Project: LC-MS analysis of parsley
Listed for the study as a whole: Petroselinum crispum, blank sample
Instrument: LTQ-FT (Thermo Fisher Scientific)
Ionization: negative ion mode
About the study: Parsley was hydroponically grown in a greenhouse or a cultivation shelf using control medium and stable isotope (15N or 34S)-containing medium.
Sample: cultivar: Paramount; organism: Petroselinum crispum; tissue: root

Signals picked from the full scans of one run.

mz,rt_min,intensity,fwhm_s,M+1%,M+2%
705.4639,45.05,2.0e4,18,-,-
846.0771,45.05,1.6e4,19,-,-
367.1033,45.11,1.0e5,31,15,-
881.2363,45.11,7.2e4,18,-,-
939.2779,45.11,5.0e4,15,-,-
573.2567,45.11,3.8e4,22,-,-
516.9798,45.11,2.1e4,31,-,-
627.2278,45.11,1.5e4,27,-,-
419.1924,45.17,4.3e4,25,-,-
671.9740,45.17,1.1e4,31,-,-
665.1367,45.23,7.4e4,11,-,-
463.2195,45.23,4.1e4,20,-,-
1269.3332,45.29,9.4e4,24,65,-
975.2404,45.29,5.5e4,20,-,-
1139.2803,45.35,7.2e4,23,-,-
1198.8095,45.40,9.7e4,23,-,-
853.2470,45.40,8.0e4,35,-,-
750.2079,45.40,7.5e4,35,-,-
614.7440,45.40,7.4e4,35,-,-
562.0757,45.40,6.4e4,31,-,-
561.1991,45.40,5.5e4,31,-,-
610.5747,45.40,5.0e4,35,-,-
916.2388,45.45,1.0e5,17,72,-
519.2147,45.45,8.0e4,35,-,-
962.2558,45.45,7.8e4,17,-,-
1411.8523,45.45,7.0e4,16,-,-
967.4362,45.45,6.7e4,28,-,-
613.6961,45.45,4.2e4,27,-,-
667.1467,45.51,6.9e4,27,-,-
566.1500,45.51,5.4e4,38,-,-
1131.2987,45.51,4.5e4,31,-,-
1122.3664,45.51,3.9e4,27,-,-
1165.2633,45.57,1.0e5,16,28,-
562.9534,45.57,8.9e4,31,-,-
1190.2844,45.57,8.8e4,31,-,-
949.2236,45.57,8.0e4,18,-,-
517.7204,45.57,7.2e4,35,-,-
1124.1258,45.57,6.5e4,35,-,-
609.3510,45.57,1.7e4,32,-,-
979.3151,45.62,9.4e4,28,55,-
560.3250,45.62,5.3e4,38,-,-
677.0226,45.62,5.2e4,25,-,-
552.7614,45.62,4.9e4,31,-,-
1105.4813,45.67,4.0e4,21,-,-
427.1242,45.81,7.9e4,19,-,-
489.1971,45.81,7.0e4,21,-,-
885.2614,45.87,3.5e4,15,-,-
677.1326,45.87,2.1e4,24,-,-
801.2627,45.93,2.0e4,14,-,-
459.1503,45.99,8.8e4,20,-,-
457.1347,45.99,6.3e4,20,-,-
860.2141,46.06,5.2e4,20,41,-
1069.3432,46.06,3.4e4,21,-,-
691.2648,46.06,3.4e4,25,-,-
549.2206,46.06,2.7e4,12,-,-
717.2383,46.06,2.4e4,13,-,-
469.1355,46.06,2.3e4,28,-,-
512.1688,46.06,2.2e4,12,-,-
675.2136,46.06,1.9e4,16,-,-
589.2490,46.06,1.2e4,21,-,-
727.1622,46.10,5.3e4,12,-,-
577.1777,46.10,3.0e4,16,-,-
445.2078,46.10,2.8e4,12,-,-
639.2767,46.10,9.3e3,36,-,-
585.1926,46.14,2.1e4,16,-,-
601.1812,46.19,9.6e4,17,-,-
619.1669,46.19,4.5e4,17,-,-
747.2845,46.19,1.4e4,24,-,-
507.2076,46.26,6.0e4,28,-,-
509.2221,46.26,3.2e4,20,-,-
605.1877,46.26,3.2e4,15,-,-
547.2396,46.26,3.2e4,34,-,-
501.2340,46.26,2.3e4,28,-,-
853.2291,46.34,3.5e4,22,38,-
245.0927,46.34,2.5e4,23,-,-
389.1236,46.34,1.9e4,23,-,-
665.1350,46.39,9.1e4,15,-,-
387.0721,46.39,6.0e4,42,-,-
811.1925,46.39,5.9e4,26,-,-
549.2541,46.39,2.1e4,19,-,-
289.0835,46.39,1.5e4,28,-,-
325.0386,46.47,8.4e4,31,-,-
505.2307,46.47,3.4e4,14,-,-
557.2235,46.47,2.5e4,22,-,-
1251.3799,46.52,8.6e4,18,64,-
673.2169,46.52,6.2e4,41,-,-
963.3123,46.52,4.4e4,16,-,-
589.1206,46.52,3.4e4,14,-,-
843.1046,46.52,3.1e4,26,-,-
747.0881,46.52,2.6e4,18,-,-
245.0819,46.52,2.0e4,26,-,-
610.5724,46.52,1.9e4,26,-,-
733.2342,46.57,9.3e4,18,47,-
727.1667,46.57,6.3e4,18,-,-
816.2705,46.57,6.2e4,16,-,-
821.2530,46.57,3.2e4,11,-,-
1124.1333,46.57,2.5e4,49,-,-
869.3127,46.57,2.1e4,46,-,-
750.2224,46.62,9.3e4,26,-,-
919.1961,46.62,5.9e4,31,-,-
